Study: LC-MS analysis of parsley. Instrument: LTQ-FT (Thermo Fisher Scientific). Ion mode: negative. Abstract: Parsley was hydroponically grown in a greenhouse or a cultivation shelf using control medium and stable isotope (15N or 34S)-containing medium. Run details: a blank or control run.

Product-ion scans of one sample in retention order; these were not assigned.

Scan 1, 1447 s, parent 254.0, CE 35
{236.0|100 208.0|100 207.1|45 209.9|11 154.9|7 151.1|4 193.4|3 225.9|2 107.7|2 209.0|2}

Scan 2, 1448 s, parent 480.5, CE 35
{334.9|100 436.0|53 436.8|47 471.3|45 390.4|38 433.9|37 452.0|22 472.7|21 457.7|17 453.0|14 407.0|11 406.1|11 434.9|10 373.7|9 393.0|7 333.3|6}

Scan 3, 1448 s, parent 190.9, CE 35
{146.9|100 173.1|1}

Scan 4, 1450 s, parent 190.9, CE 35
{146.9|100 173.2|2}

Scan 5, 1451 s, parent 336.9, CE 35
{292.9|100 319.5|16 145.9|9 190.9|8 244.1|5 307.0|5 275.0|4 268.8|4 175.2|4 239.7|4 295.2|4 291.0|3 266.9|2}

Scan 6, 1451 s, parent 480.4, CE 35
{470.9|100 435.2|82 434.2|56 442.8|42 436.9|32 392.9|28 465.6|25 408.7|22 463.1|18 411.8|18 462.1|13}

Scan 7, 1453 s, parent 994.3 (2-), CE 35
{973.0|100 975.7|36}

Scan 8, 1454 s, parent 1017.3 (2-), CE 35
{971.6|100 1010.1|22}

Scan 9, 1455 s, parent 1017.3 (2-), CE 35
{988.8|100}

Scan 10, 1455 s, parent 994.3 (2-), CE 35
{1728.1|100 873.7|54}

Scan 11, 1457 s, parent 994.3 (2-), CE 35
{948.5|100 944.5|67 954.2|53}

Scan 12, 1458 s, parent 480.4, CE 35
{267.3|100 392.2|99 448.0|91 463.0|80 418.9|60 435.2|57 433.7|42 462.1|40 396.0|40 334.3|33 336.5|33}

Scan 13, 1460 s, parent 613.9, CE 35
{524.1|100 577.8|39 605.9|33 567.8|32 583.2|24 479.0|22 604.7|22}

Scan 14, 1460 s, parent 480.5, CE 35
{462.4|100 335.8|62 345.0|54 434.7|52 454.7|46 402.9|46 463.3|39 416.8|31 382.1|25 410.8|17}

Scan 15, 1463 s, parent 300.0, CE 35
{254.1|100 282.1|57 253.3|44 207.0|39 281.2|27 284.0|23 255.9|17 231.9|12 162.0|10 272.3|9 165.0|7 145.2|6 241.1|5 255.1|5 211.9|4 208.1|4 202.1|4 213.3|4}

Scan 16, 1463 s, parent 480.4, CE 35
{461.9|100 470.9|80 422.9|46 435.8|33 421.9|19 374.3|16 390.9|16 454.6|14 325.3|12 463.0|11 178.0|11 385.2|9 458.0|9 449.4|9 434.7|9}

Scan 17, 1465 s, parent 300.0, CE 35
{254.0|100 253.2|59 284.0|52 207.1|43 282.2|36 281.2|27 283.1|18 231.8|12 270.0|11 183.9|4 238.0|3}

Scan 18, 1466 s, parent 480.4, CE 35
{435.3|100 433.8|49 461.7|32 465.6|30 348.5|25 471.5|20 462.9|17 459.8|13}

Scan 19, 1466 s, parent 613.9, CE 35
{604.3|100 593.1|63 591.3|54 596.1|54 567.5|48 546.0|27 570.4|21 543.7|18 550.7|15}

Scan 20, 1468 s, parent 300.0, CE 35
{254.0|100 282.2|33 284.1|31 282.8|19 285.8|15 232.1|13 207.2|10 252.8|4 266.0|2 198.2|2 257.3|2}

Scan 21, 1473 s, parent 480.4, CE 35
{433.8|100 462.4|50 436.8|25 436.0|24 390.0|17 388.2|15}

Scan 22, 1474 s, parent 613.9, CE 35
{569.1|100 595.3|34 568.0|24 604.3|23 341.5|19 439.4|17 480.0|15 529.0|14}

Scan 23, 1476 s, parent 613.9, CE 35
{568.0|100 546.1|61 567.3|51 550.0|43 396.0|34 596.0|21 517.1|13}

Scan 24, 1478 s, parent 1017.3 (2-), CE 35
{1017.2|100}

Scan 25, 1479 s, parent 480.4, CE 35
{436.2|100 456.9|93 462.6|50 480.6|47 418.2|39 471.9|34 437.6|33 434.3|31 356.0|28 461.6|23 451.1|17}

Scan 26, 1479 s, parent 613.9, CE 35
{595.6|100 569.8|38 568.2|32 596.8|32 567.4|21 550.1|15}

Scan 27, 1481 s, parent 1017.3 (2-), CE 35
{977.0|100 790.5|51 1019.3|27}

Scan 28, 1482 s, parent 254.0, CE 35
{208.1|100 236.0|99 207.0|58 209.1|14 226.1|11 210.3|6 179.0|2 236.6|2}

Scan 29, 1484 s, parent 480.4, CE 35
{433.8|100 462.5|37 189.3|34 434.9|25 391.7|25 390.1|23 456.8|13 406.2|13 464.9|12 444.3|10 472.3|10}

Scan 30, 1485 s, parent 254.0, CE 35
{235.9|100 207.2|75 208.0|70 209.8|10 209.2|9 224.1|6 239.1|4 225.2|4 210.6|4}

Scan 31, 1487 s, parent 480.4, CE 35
{433.9|100 461.9|80 391.7|66 422.0|14}

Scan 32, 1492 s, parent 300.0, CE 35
{254.0|100 283.0|31 281.8|29 284.0|21 293.1|13 256.2|10 208.0|10 231.8|10 207.1|9 253.0|6 238.6|5 285.2|4 299.8|3 272.2|3 205.9|3 185.2|2}

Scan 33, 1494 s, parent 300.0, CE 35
{254.1|100 284.2|61 281.2|42 283.2|28 282.1|25 207.2|22 208.1|18 253.2|12 273.2|9 285.0|6 211.4|5 228.1|5 256.2|5 223.8|4}

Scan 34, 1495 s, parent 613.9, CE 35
{571.0|100 597.0|77 595.8|64 573.1|58 594.9|45 577.5|43 582.7|36 590.7|36 236.7|35 567.3|32 555.2|24}

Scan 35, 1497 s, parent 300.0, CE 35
{254.1|100 207.0|45 252.9|43 282.0|27 281.4|26 208.0|26 282.8|22 232.0|18 283.5|9 284.1|9 244.3|5 263.3|4 285.8|4 269.2|3 280.3|3 227.4|2 256.2|2 261.9|2}

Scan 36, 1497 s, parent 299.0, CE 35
{253.0|100 207.1|15 283.0|15 281.1|11 226.8|1 254.9|1 269.0|1}

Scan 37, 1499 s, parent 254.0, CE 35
{207.2|100 236.0|84 208.1|78 210.0|9 191.2|4 223.2|3 224.0|3 238.9|2 237.5|2 194.2|2 209.0|2 159.1|2}

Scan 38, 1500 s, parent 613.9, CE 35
{613.8|100 567.8|91 524.0|54 551.6|34 605.3|30 569.3|20}

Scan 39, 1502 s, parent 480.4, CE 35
{457.0|100 435.0|67 478.9|45 436.9|43 281.3|38 453.0|38 466.0|26 426.9|24 462.8|20 433.9|17 418.0|15 413.1|13 374.1|13 406.1|10}

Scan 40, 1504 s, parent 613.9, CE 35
{591.4|100 567.8|38 400.3|33 582.1|30 595.7|12 607.2|11}

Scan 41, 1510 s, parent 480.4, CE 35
{462.6|100 461.7|62 434.2|58 456.9|23 392.8|22 413.0|18 421.9|14 390.8|12 457.9|12 478.5|12 410.8|11 284.0|10 329.0|9 416.8|9}

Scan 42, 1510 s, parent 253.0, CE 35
{207.0|100 209.0|2 235.1|2}

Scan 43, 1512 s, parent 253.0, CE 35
{207.1|100 209.1|3 235.0|2}

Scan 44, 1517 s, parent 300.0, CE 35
{254.0|100 284.1|31 282.2|23 281.2|13 207.1|12 299.6|10 255.9|10 211.2|9 255.1|8 127.9|5 207.9|3 231.7|3 300.3|3 237.9|2 284.9|2}

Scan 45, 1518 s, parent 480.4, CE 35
{436.3|100 461.8|55 406.0|54 392.1|43 433.9|26 471.3|25 465.4|21 462.9|14 347.8|13 431.7|10}

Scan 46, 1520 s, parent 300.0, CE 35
{254.0|100 282.1|54 207.0|52 253.0|43 284.3|25 208.0|23 281.3|10 283.2|9 290.8|7 267.2|6 241.1|4 285.1|3 188.2|3 238.3|3 239.2|3}

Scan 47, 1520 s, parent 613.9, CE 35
{552.7|100 590.9|77 604.2|74 567.3|73 598.9|48 427.9|46 595.8|43 581.6|31}

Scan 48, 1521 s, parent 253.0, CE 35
{207.0|100 209.1|3}

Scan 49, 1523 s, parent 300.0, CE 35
{254.1|100 282.1|55 207.1|46 253.0|37 283.3|23 281.3|12 207.8|10 287.9|10 284.2|8 204.8|7 261.7|7 264.2|6 209.1|4 231.9|3 214.2|3 229.1|3 266.9|2}

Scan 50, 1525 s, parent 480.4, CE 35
{461.8|100 462.9|69 435.4|55 446.7|52 456.6|35 404.6|32 442.6|27 444.9|23 300.9|22 473.9|17 434.5|17 471.0|17 452.8|12 433.5|12}

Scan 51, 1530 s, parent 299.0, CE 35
{253.1|100 207.1|16 283.1|16 281.0|10 254.9|2 183.1|2 209.2|1}
